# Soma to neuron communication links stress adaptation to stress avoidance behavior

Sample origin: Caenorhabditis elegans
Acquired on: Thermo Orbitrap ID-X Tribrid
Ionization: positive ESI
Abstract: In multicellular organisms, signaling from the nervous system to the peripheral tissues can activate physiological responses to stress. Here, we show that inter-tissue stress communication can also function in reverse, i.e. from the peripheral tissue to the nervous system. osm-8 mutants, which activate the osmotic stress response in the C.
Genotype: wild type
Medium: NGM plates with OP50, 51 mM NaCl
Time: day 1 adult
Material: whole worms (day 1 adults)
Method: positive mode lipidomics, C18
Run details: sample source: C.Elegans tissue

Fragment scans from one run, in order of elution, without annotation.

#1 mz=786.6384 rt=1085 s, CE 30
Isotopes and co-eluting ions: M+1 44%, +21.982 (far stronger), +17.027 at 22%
strong (>30%): 184.073
medium (5-30%): 321.217 362.148 645.611

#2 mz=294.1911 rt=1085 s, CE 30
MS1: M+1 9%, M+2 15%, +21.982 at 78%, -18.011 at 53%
strong (>30%): 128.407 142.111 165.052 221.117 233.689 268.480

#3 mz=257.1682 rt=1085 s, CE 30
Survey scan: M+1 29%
strong (>30%): 257.167
medium (5-30%): 62.758 179.155

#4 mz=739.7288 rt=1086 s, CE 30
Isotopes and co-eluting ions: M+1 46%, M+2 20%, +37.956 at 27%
strong (>30%): 88.112
medium (5-30%): 190.539
weak (<5%): 168.901 618.314

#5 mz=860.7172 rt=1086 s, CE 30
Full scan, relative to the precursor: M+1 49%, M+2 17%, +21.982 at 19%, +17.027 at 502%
strong (>30%): 132.037 184.074 279.035 639.397 680.656

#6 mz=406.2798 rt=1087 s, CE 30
strong (>30%): 88.112 324.402
medium (5-30%): 112.140 241.070 263.778

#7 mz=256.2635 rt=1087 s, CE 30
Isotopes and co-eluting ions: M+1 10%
strong (>30%): 256.264
medium (5-30%): 113.891 160.211

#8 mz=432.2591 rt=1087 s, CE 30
strong (>30%): 88.112
medium (5-30%): 102.127 119.083 355.282

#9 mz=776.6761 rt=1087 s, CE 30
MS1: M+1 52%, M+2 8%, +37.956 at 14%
strong (>30%): 88.112 184.075
medium (5-30%): 218.753 635.602

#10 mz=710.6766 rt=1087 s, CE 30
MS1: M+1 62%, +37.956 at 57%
strong (>30%): 80.324 88.112 111.504 443.314

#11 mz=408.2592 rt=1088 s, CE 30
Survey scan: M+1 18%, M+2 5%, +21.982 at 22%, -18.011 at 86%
strong (>30%): 77.881 82.016 89.060 99.045 109.884 111.080 303.829 376.818

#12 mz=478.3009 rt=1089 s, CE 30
strong (>30%): 88.112
weak (<5%): 59.060 255.306

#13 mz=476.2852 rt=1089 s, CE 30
strong (>30%): 59.060 88.112 102.127 131.165

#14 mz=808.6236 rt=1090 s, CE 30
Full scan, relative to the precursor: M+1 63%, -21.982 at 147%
strong (>30%): 184.074 776.602 808.628
medium (5-30%): 155.035 267.061 445.882

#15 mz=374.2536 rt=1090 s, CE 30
strong (>30%): 59.060 74.096 88.112
medium (5-30%): 297.779 358.855

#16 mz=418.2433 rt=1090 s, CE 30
strong (>30%): 88.112 102.128
medium (5-30%): 58.362 99.045 224.648 281.650

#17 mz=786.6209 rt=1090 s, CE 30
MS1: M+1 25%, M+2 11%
strong (>30%): 184.073
medium (5-30%): 92.968 97.589 159.668

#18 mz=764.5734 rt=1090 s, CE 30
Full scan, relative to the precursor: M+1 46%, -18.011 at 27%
strong (>30%): 102.128
medium (5-30%): 107.077 290.895 679.320
weak (<5%): 304.790 631.690

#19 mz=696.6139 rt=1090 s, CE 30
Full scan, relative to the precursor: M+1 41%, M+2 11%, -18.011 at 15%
strong (>30%): 88.112
medium (5-30%): 180.958 267.942 331.062

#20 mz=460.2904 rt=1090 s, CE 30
strong (>30%): 59.060 74.097 88.112 102.128 119.086 120.881 159.065 159.901 383.317
medium (5-30%): 91.994 95.923 365.145

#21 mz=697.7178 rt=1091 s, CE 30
strong (>30%): 88.112
medium (5-30%): 75.245 184.072 201.320

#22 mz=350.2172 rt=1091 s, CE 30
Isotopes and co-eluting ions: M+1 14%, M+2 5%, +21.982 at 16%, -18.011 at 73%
strong (>30%): 51.030 59.951 183.794 183.850 288.022

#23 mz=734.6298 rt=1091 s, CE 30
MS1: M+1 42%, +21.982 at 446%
strong (>30%): 106.246 142.588 153.173 484.610

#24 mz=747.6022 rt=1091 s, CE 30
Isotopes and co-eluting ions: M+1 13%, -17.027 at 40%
strong (>30%): 89.060 133.086 197.082 198.086 301.364

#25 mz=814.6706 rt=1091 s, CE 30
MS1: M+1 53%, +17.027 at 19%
strong (>30%): 88.112 184.073
medium (5-30%): 177.009 250.254

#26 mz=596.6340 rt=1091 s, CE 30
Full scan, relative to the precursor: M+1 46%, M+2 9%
strong (>30%): 81.887 111.870 149.834 223.004

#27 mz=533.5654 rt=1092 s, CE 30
strong (>30%): 59.060 69.070 81.070 83.085 88.112 95.086 97.101 98.051 109.101 123.117 137.132 403.180 463.980

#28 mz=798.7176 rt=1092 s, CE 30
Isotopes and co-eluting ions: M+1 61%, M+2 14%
strong (>30%): 157.607 184.074 410.775

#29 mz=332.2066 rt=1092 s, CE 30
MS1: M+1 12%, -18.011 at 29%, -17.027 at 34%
strong (>30%): 51.610 63.318 87.858 88.112 133.208 166.766 168.755 169.086 181.789

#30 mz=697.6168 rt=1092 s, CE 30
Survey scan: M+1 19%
strong (>30%): 88.112
medium (5-30%): 111.044 250.251
weak (<5%): 146.174

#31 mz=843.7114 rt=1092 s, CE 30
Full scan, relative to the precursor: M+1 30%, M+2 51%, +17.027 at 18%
strong (>30%): 184.073 250.253
medium (5-30%): 142.188 238.254 239.259 251.257 473.209 644.633 645.641

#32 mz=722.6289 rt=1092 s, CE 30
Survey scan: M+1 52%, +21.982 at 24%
strong (>30%): 88.112 130.969 134.877 151.896 520.608

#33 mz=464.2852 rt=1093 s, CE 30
strong (>30%): 74.096 88.112 102.128
medium (5-30%): 421.347

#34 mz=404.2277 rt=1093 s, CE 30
strong (>30%): 88.112
medium (5-30%): 50.914 74.097 204.017

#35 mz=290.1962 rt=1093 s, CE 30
strong (>30%): 169.086
medium (5-30%): 51.075 107.134

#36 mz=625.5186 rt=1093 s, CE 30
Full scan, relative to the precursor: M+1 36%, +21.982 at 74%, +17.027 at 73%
strong (>30%): 83.257 91.566 109.418 114.316 172.064 250.476

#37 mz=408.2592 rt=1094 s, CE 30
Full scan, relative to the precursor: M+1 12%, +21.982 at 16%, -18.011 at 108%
strong (>30%): 88.112 89.060 195.124 202.182 264.136 351.138

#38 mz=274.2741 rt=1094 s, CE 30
strong (>30%): 274.274
medium (5-30%): 104.912 113.059 239.128

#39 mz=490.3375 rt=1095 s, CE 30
strong (>30%): 88.112
medium (5-30%): 59.060 60.990 102.128

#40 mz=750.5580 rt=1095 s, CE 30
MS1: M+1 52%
strong (>30%): 88.112
medium (5-30%): 448.347
weak (<5%): 121.029 126.156 398.294

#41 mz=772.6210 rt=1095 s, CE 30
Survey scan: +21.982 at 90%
strong (>30%): 184.073 367.321
medium (5-30%): 123.116 136.103 406.310 583.230

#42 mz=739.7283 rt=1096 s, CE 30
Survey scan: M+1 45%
strong (>30%): 88.112

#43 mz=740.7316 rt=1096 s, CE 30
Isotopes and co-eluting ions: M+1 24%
strong (>30%): 88.112
medium (5-30%): 89.115
weak (<5%): 113.059 173.081

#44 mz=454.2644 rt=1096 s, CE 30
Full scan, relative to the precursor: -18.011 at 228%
strong (>30%): 66.544 75.567 88.112 89.059 95.595 397.786

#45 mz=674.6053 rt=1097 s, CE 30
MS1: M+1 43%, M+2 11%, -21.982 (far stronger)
strong (>30%): 674.605
medium (5-30%): 74.956

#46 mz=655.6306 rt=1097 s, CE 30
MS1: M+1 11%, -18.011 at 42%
strong (>30%): 250.253 251.257 252.261 268.263 286.274 637.632
medium (5-30%): 97.101 238.253 239.257 240.260 253.264 269.266 270.270 287.276 304.284 305.288 368.388 369.393 618.612 619.619 636.626
weak (<5%): 81.070 85.101 109.101 111.117 121.101 123.117 372.273

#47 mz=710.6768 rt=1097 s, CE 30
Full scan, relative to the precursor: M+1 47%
strong (>30%): 88.112
medium (5-30%): 89.116 250.252
weak (<5%): 88.878 125.858 161.139 348.782

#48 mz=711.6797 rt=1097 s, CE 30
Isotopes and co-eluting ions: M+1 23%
strong (>30%): 88.112 250.253
medium (5-30%): 89.116 238.255 268.263 616.616

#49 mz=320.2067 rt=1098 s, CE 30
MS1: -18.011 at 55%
strong (>30%): 69.010 71.341 89.805 102.777 171.818 208.030

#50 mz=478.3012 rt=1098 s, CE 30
strong (>30%): 88.112
weak (<5%): 59.060 97.065 141.860 181.065

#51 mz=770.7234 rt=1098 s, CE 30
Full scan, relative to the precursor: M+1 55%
strong (>30%): 113.060 118.123 173.081 451.376 468.319 644.655
